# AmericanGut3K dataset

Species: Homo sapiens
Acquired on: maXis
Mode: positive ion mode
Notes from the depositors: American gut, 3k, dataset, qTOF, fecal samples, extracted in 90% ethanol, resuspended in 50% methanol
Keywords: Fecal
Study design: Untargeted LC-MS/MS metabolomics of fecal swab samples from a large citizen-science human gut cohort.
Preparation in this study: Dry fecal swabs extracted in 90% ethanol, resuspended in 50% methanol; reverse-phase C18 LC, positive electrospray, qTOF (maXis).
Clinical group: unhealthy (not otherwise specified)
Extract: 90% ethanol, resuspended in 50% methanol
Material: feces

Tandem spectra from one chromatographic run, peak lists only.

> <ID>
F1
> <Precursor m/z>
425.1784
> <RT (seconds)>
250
	117.0910;143
	131.0714;94
	133.0871;106
	164.1073;79
	209.1357;81
	215.1309;167
	365.1382;79
	365.1602;94
	365.2556;94
	425.1814;1000

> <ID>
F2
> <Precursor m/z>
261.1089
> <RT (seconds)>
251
	79.0550;1000
	123.1209;649
	125.0954;595
	161.1324;730
	196.9248;676
	201.1501;649
	202.0784;892
	203.1743;757
	229.1403;568
	243.0635;568

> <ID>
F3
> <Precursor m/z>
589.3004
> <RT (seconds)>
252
	87.0434;237
	124.0827;513
	133.0827;372
	166.0976;204
	177.1137;1000
	199.1326;536
	348.2078;214
	406.2140;224
	464.2114;181
	589.3073;753

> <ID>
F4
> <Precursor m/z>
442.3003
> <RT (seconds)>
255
	135.1079;105
	143.1083;1000
	144.1114;277
	145.1162;105
	152.0192;91
	190.1266;100
	395.7387;100
	425.2700;271
	439.1467;89
	439.9422;97

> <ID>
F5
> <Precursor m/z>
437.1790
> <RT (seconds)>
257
	117.0712;63
	175.1104;144
	207.1675;66
	235.1339;221
	236.1375;123
	236.2272;60
	317.1310;74
	377.1537;360
	435.2102;121
	437.1810;1000

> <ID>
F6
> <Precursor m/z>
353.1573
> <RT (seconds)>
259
	121.0658;59
	151.1139;81
	197.1319;56
	211.1335;67
	233.1158;83
	235.1336;213
	293.1326;160
	294.1423;58
	348.8520;68
	353.1592;1000

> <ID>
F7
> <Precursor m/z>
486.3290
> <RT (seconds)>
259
	89.0577;115
	143.1047;1000
	144.1094;96
	228.7475;76
	332.9627;79
	341.1968;70
	465.2070;76
	469.2976;266
	476.2964;68
	486.3217;460

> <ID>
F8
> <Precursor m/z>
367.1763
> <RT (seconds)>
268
	123.1165;827
	147.1171;1000
	165.1289;635
	198.8333;538
	244.1656;577
	265.1435;615
	307.1131;731
	322.1982;673
	365.1048;596
	365.1360;654

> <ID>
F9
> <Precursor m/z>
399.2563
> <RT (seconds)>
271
	101.0956;271
	133.9621;118
	148.0735;115
	177.0967;107
	199.0720;786
	296.2924;198
	299.1628;1000
	300.1644;236
	397.1648;158
	399.2535;812

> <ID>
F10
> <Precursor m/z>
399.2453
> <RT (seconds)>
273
	99.0787;115
	101.0956;405
	199.0708;441
	299.1633;1000
	300.1611;124
	328.8341;115
	366.9985;249
	397.1797;121
	397.2247;127
	399.2488;846

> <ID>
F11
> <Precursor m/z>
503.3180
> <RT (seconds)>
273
	95.0489;79
	117.0883;76
	188.1102;102
	228.1593;76
	255.1652;76
	360.2531;79
	368.1240;79
	415.7324;81
	485.3039;141
	503.3204;1000

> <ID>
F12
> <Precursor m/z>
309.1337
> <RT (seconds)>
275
	151.1491;72
	152.9979;81
	200.0037;72
	214.8747;75
	249.1059;142
	252.1279;87
	275.9131;107
	287.8477;75
	291.1909;81
	309.1318;1000

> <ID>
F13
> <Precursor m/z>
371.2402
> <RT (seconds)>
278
	147.1202;115
	237.1446;194
	282.2778;184
	297.1633;122
	308.9940;118
	326.9981;139
	342.0280;122
	348.9920;115
	369.3022;156
	371.2401;1000

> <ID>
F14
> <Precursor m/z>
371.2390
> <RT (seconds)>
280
	121.0605;124
	135.1147;118
	167.0739;112
	237.1493;133
	321.9035;124
	329.1854;130
	350.0074;112
	369.1910;193
	369.4284;169
	371.2434;1000

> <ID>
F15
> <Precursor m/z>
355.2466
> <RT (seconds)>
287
	79.0556;58
	81.0694;116
	82.9420;62
	147.0583;56
	171.1274;72
	259.1358;74
	285.0989;60
	337.2111;54
	353.3102;54
	355.2456;1000

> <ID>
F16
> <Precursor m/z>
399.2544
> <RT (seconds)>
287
	143.0072;275
	199.0723;995
	283.2635;239
	299.1643;1000
	300.1647;383
	337.1866;212
	377.0149;252
	397.1659;216
	397.1922;365
	397.2197;441

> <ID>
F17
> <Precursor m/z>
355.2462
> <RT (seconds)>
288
	97.0657;27
	117.0680;28
	161.1312;26
	177.1342;29
	313.1922;29
	313.7023;32
	337.2447;30
	353.1562;47
	353.3035;31
	355.2460;1000

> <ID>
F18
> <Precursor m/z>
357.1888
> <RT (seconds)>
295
	81.0720;44
	150.1036;59
	163.1461;38
	187.0609;63
	206.1620;55
	227.1251;39
	303.1911;40
	329.2123;41
	355.2449;75
	357.1869;1000

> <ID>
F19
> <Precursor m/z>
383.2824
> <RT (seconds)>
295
	171.1376;1000
	172.1401;104
	365.2554;90
	381.1868;53

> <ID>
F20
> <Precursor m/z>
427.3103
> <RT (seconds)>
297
	171.1387;1000
	172.1411;102
	409.2793;121
	410.2770;47

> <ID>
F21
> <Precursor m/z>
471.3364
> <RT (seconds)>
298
	171.1381;1000
	172.1411;100
	453.3069;131
	454.3076;56
	469.2070;60

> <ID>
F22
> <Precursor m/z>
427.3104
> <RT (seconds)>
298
	171.1389;1000
	172.1426;101
	409.2785;165
	410.2885;61

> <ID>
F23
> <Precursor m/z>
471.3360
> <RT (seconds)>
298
	171.1379;1000
	172.1417;110
	453.3062;142

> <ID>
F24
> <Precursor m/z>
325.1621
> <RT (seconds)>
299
	123.1205;69
	128.0688;66
	147.1178;85
	186.0549;69
	264.1624;69
	265.1435;426
	285.2799;82
	306.1867;74
	323.1740;103
	325.1639;1000

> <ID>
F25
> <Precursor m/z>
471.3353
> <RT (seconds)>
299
	171.1382;1000
	172.1417;91
	453.3067;161
	454.3121;68

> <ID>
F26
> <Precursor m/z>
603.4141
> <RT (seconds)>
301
	89.0606;56
	133.0845;50
	171.1382;1000
	172.1418;113
	585.3858;145
	586.3864;44
	603.4153;158

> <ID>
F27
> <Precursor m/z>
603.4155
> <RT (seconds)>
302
	89.0604;44
	133.0851;62
	171.1381;1000
	172.1422;110
	177.1125;44
	585.3833;140
	586.3889;43
	603.4122;161

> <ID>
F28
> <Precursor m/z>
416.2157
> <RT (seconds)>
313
	119.0852;1000
	120.0892;112
	129.0565;55
	133.0647;51
	135.0818;145
	409.1607;41

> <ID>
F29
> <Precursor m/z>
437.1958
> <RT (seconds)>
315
	91.0720;75
	101.0541;75
	133.0849;105
	173.1370;75
	178.0085;63
	243.1170;75
	278.0933;79
	296.0537;75
	416.1829;86
	437.1949;1000

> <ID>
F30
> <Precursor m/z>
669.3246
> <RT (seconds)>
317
	257.1408;91
	274.2816;145
	283.2590;119
	357.1456;1000
	358.1518;203
	375.1628;108
	489.3452;188
	571.3472;209
	666.3446;99
	667.3618;97

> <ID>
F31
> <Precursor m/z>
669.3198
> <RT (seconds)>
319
	149.1333;66
	227.1245;59
	232.1368;65
	339.2869;65
	357.1477;1000
	358.1512;339
	359.1470;125
	490.3498;59
	667.2446;69
	669.3122;199

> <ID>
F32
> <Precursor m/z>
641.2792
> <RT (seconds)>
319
	157.1020;89
	177.1130;53
	199.1495;123
	519.2497;66
	521.2247;47
	579.2753;72
	581.2468;102
	582.2608;46
	639.2977;307
	641.2780;1000

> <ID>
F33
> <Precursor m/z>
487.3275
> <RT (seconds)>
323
	131.0842;124
	233.1885;154
	247.1647;88
	313.2850;126
	353.2318;150
	419.1797;124
	426.1420;167
	444.1502;99
	485.2882;103
	487.3248;1000

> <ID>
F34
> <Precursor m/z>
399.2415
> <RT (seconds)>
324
	101.0951;93
	147.1136;109
	199.0737;624
	299.1609;1000
	300.1646;164
	357.1465;212
	358.1481;205
	397.2173;191
	397.2522;132
	399.2451;506

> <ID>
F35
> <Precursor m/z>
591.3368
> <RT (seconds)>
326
	131.0845;78
	157.0961;57
	171.1377;94
	190.1181;69
	200.1031;56
	200.1422;59
	251.0870;59
	589.3615;142
	589.4318;126
	591.3351;1000

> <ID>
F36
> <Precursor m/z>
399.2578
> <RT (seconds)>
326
	101.0976;230
	199.0719;779
	298.8437;81
	299.1619;1000
	311.3036;142
	335.9911;91
	343.1774;83
	357.1514;196
	384.1923;88
	397.3240;78

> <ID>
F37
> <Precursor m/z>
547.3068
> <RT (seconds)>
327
	151.1513;85
	172.1477;96
	187.1479;87
	229.1532;70
	254.1511;85
	289.1311;68
	401.3604;81
	537.3608;81
	545.3406;98
	547.3058;1000

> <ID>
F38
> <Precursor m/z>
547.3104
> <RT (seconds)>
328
	89.0608;53
	119.0859;111
	127.0398;53
	143.0873;48
	177.1273;44
	313.1600;48
	494.0148;41
	545.3261;48
	545.4158;86
	547.3092;1000

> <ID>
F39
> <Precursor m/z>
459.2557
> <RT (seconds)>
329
	94.0644;37
	203.0611;47
	243.1582;49
	352.2499;57
	424.3114;48
	431.2849;43
	452.1421;36
	455.1243;37
	457.3423;47
	459.2565;1000

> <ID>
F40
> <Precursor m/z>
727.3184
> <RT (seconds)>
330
	225.1606;229
	285.1844;154
	427.2093;243
	606.3038;163
	607.2697;205
	665.3150;383
	667.2817;229
	668.3058;193
	725.3314;644
	727.3149;1000

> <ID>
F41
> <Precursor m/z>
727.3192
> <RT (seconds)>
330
	171.1360;128
	225.1645;356
	283.2016;191
	413.2662;345
	607.2760;165
	665.3036;251
	667.2916;407
	725.3373;909
	725.4121;151
	727.3192;1000

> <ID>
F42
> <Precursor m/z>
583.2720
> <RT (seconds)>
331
	171.1361;234
	341.2086;64
	401.2308;64
	463.2301;69
	521.2796;165
	523.2651;98
	524.2564;60
	581.2910;548
	581.5547;64
	583.2756;1000

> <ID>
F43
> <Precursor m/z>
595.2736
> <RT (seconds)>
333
	147.1154;130
	171.1183;109
	173.1311;117
	236.1514;130
	273.1825;119
	355.1888;155
	477.2536;114
	535.2640;109
	552.3093;124
	595.2759;1000

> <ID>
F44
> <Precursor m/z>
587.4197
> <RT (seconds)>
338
	133.0863;46
	199.1698;1000
	200.1731;107
	569.3892;158
	587.4206;104

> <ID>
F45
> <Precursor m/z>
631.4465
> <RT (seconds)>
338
	89.0591;78
	133.0854;50
	199.1698;1000
	200.1720;102
	613.4165;94
	631.4458;127

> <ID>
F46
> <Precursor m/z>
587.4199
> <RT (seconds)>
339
	89.0599;51
	133.0852;42
	199.1698;1000
	200.1727;120
	569.3912;125
	570.3943;44
	587.4224;131

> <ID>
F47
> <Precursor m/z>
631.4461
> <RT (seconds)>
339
	89.0599;54
	133.0857;72
	199.1696;1000
	200.1731;119
	613.4163;139
	614.4167;45
	631.4481;196

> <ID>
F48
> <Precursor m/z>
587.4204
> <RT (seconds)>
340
	89.0598;42
	133.0858;58
	199.1696;1000
	200.1735;101
	569.3908;143
	570.3905;48
	587.4220;113

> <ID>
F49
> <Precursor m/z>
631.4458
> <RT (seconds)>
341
	89.0597;53
	133.0856;46
	199.1693;1000
	200.1728;149
	613.4178;119
	631.4473;140

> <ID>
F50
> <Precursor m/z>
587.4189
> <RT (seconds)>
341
	199.1692;1000
	200.1733;106
	569.3896;150
	570.3971;48
	587.4177;118

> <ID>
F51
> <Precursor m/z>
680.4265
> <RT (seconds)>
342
	145.1046;14
	507.2830;36
	561.2681;29
	621.2937;20
	677.4786;35
	680.4279;1000

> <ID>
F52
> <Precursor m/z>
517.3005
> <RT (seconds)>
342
	180.1248;26
	199.1732;36
	263.1981;25
	319.2260;29
	363.1611;23
	467.3100;24
	468.2998;80
	509.7992;25
	515.3895;169
	517.2982;1000

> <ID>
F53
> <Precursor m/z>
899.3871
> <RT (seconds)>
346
	133.0838;292
	169.1015;281
	280.1086;159
	337.2180;244
	395.2579;173
	537.2786;264
	603.3201;153
	837.3914;176
	897.4097;508
	899.3944;1000

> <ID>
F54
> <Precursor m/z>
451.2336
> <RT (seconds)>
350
	89.0591;276
	171.1416;111
	227.1967;105
	240.1622;117
	331.1833;126
	371.1662;153
	391.2054;123
	415.3144;129
	435.3471;120
	451.2278;1000

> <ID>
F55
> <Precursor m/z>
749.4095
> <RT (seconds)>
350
	118.0756;578
	133.0840;614
	133.1015;639
	177.1146;530
	313.2137;566
	373.2382;578
	385.1842;554
	421.2359;699
	611.3438;699
	693.3573;1000

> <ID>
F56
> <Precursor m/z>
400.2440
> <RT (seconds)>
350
	165.1057;120
	187.0870;90
	199.0697;791
	241.1956;93
	243.0972;132
	283.2672;159
	299.1622;1000
	311.3000;192
	378.0083;117
	400.2475;162

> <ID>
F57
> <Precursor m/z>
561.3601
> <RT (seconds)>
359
	89.0612;156
	188.1059;138
	266.1675;123
	271.1503;147
	512.3204;129
	558.3316;135
	558.3740;120
	558.6793;117
	559.4225;163
	561.3602;1000

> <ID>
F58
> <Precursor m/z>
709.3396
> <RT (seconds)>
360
	89.0569;80
	313.2333;132
	319.1513;103
	349.2254;103
	409.2382;131
	529.2843;131
	649.3211;123
	707.3638;116
	707.4844;233
	709.3457;1000

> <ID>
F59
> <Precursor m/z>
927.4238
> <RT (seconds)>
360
	365.2515;113
	627.3182;129
	807.3654;131
	807.3895;143
	826.5723;194
	865.4003;137
	867.3907;178
	923.4562;103
	925.4415;519
	927.4170;1000

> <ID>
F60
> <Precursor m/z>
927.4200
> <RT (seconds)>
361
	133.0857;141
	365.2541;106
	567.3029;172
	745.4028;114
	826.5734;129
	867.3907;133
	868.3922;139
	923.4200;102
	925.4449;741
	927.4182;1000
